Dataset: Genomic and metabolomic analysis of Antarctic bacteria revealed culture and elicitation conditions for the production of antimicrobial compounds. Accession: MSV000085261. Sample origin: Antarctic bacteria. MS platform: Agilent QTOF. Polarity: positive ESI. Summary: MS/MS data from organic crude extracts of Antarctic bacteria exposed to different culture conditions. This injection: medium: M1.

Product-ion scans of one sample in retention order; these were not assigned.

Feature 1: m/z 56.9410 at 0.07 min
55.9340 = 100 / 56.1897 = 5

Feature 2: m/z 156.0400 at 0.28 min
55.9334 = 28 / 56.9673 = 9 / 57.9366 = 21 / 63.0208 = 100 / 65.0400 = 43 / 67.9353 = 77

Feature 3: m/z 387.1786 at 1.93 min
51.0168 = 7 / 66.0390 = 2 / 77.0299 = 51 / 78.0314 = 5 / 79.0460 = 48 / 80.0500 = 5 / 92.0457 = 2 / 103.0434 = 22 / 104.0444 = 2 / 105.0582 = 100 / 106.0625 = 10 / 119.0348 = 3 / 157.0818 = 2

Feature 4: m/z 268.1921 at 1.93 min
51.0166 = 35 / 65.0294 = 33 / 66.0385 = 25 / 77.0301 = 38 / 80.0401 = 75 / 89.0272 = 15 / 91.0446 = 38 / 92.0378 = 23 / 93.0436 = 13 / 104.0343 = 16 / 105.0277 = 12 / 107.0483 = 60 / 115.0394 = 15 / 117.0451 = 28 / 118.0511 = 97 / 128.0452 = 28 / 129.0512 = 13 / 132.0505 = 11 / 140.0340 = 13 / 143.0549 = 13 / 154.0447 = 14 / 165.0500 = 11 / 166.0469 = 51 / 167.0534 = 100 / 168.0630 = 55 / 181.0591 = 11 / 182.0658 = 10 / 183.0720 = 14

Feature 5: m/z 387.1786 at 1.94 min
65.0312 = 3 / 77.0296 = 45 / 78.0348 = 3 / 79.0449 = 45 / 80.0476 = 7 / 91.0447 = 6 / 103.0416 = 17 / 104.0460 = 3 / 105.0582 = 100 / 106.0623 = 6 / 119.0349 = 3 / 119.0724 = 3

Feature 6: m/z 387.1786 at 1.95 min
51.0170 = 3 / 55.0463 = 8 / 65.0296 = 4 / 77.0295 = 57 / 78.0337 = 3 / 79.0455 = 52 / 82.0614 = 2 / 91.0461 = 12 / 93.0588 = 4 / 103.0426 = 34 / 104.0458 = 3 / 105.0588 = 100 / 106.0625 = 6 / 109.0880 = 3 / 115.0396 = 4 / 123.0661 = 2 / 162.0474 = 3

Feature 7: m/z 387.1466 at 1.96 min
51.0237 = 3 / 55.0554 = 3 / 65.0388 = 3 / 66.0439 = 4 / 69.0320 = 3 / 71.0486 = 2 / 77.0377 = 55 / 79.0537 = 40 / 80.0588 = 6 / 81.0331 = 3 / 91.0529 = 15 / 93.0717 = 2 / 94.0693 = 2 / 97.0613 = 2 / 103.0514 = 18 / 103.0728 = 2 / 105.0681 = 100 / 106.0736 = 10 / 115.0562 = 2 / 120.0439 = 4 / 123.0440 = 3 / 133.0547 = 3 / 135.0786 = 5 / 147.0758 = 2 / 149.0891 = 3 / 158.0925 = 3 / 162.0691 = 2

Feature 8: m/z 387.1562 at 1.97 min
65.0367 = 4 / 67.0532 = 2 / 69.0290 = 3 / 77.0377 = 52 / 78.0415 = 2 / 79.0533 = 37 / 80.0581 = 4 / 91.0517 = 11 / 92.0538 = 2 / 93.0680 = 3 / 103.0518 = 16 / 104.0556 = 7 / 105.0693 = 100 / 106.0734 = 8 / 107.0750 = 3 / 117.0003 = 2 / 117.0681 = 3 / 119.0431 = 3 / 119.0865 = 3 / 133.0993 = 2 / 145.0601 = 4 / 147.0470 = 2 / 158.0795 = 2

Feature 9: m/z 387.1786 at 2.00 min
51.0188 = 4 / 53.0312 = 3 / 69.0270 = 2 / 77.0299 = 47 / 78.0343 = 5 / 79.0456 = 50 / 80.0496 = 2 / 91.0443 = 16 / 93.0592 = 11 / 103.0433 = 14 / 104.0467 = 3 / 105.0587 = 100 / 106.0610 = 8

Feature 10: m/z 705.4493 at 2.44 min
62.9810 = 100 / 96.0428 = 4 / 99.0810 = 3 / 104.9906 = 17 / 145.0921 = 2 / 181.0669 = 3 / 205.0792 = 96 / 206.0816 = 8

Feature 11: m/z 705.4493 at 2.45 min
62.9809 = 100 / 81.0668 = 3 / 104.9904 = 21 / 119.0488 = 3 / 121.0996 = 2 / 137.0534 = 5 / 189.0628 = 3 / 205.0788 = 90 / 206.0832 = 4 / 239.0905 = 2 / 307.1588 = 3 / 439.1975 = 2 / 650.3882 = 2

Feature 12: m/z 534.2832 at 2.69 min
55.0533 = 12 / 57.0685 = 4 / 61.0285 = 3 / 69.0332 = 15 / 71.0819 = 3 / 77.0384 = 9 / 79.0532 = 8 / 83.0487 = 7 / 85.0276 = 5 / 91.0533 = 7 / 92.0576 = 3 / 93.0690 = 11 / 103.0538 = 2 / 105.0691 = 100 / 106.0725 = 5 / 119.0461 = 8 / 120.0499 = 3 / 121.0636 = 2 / 282.2758 = 4

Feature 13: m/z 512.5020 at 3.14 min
55.0509 = 4 / 55.0629 = 9 / 57.0798 = 100 / 58.0756 = 7 / 58.0842 = 7 / 67.0660 = 2 / 69.0811 = 11 / 70.0781 = 57 / 71.0805 = 6 / 71.0982 = 19 / 73.0387 = 2 / 79.0667 = 3 / 81.0851 = 10 / 82.0876 = 2 / 86.0753 = 3 / 88.0929 = 17 / 93.0854 = 2 / 102.1100 = 19 / 106.1033 = 3 / 173.0744 = 2 / 249.1093 = 9 / 283.3181 = 2
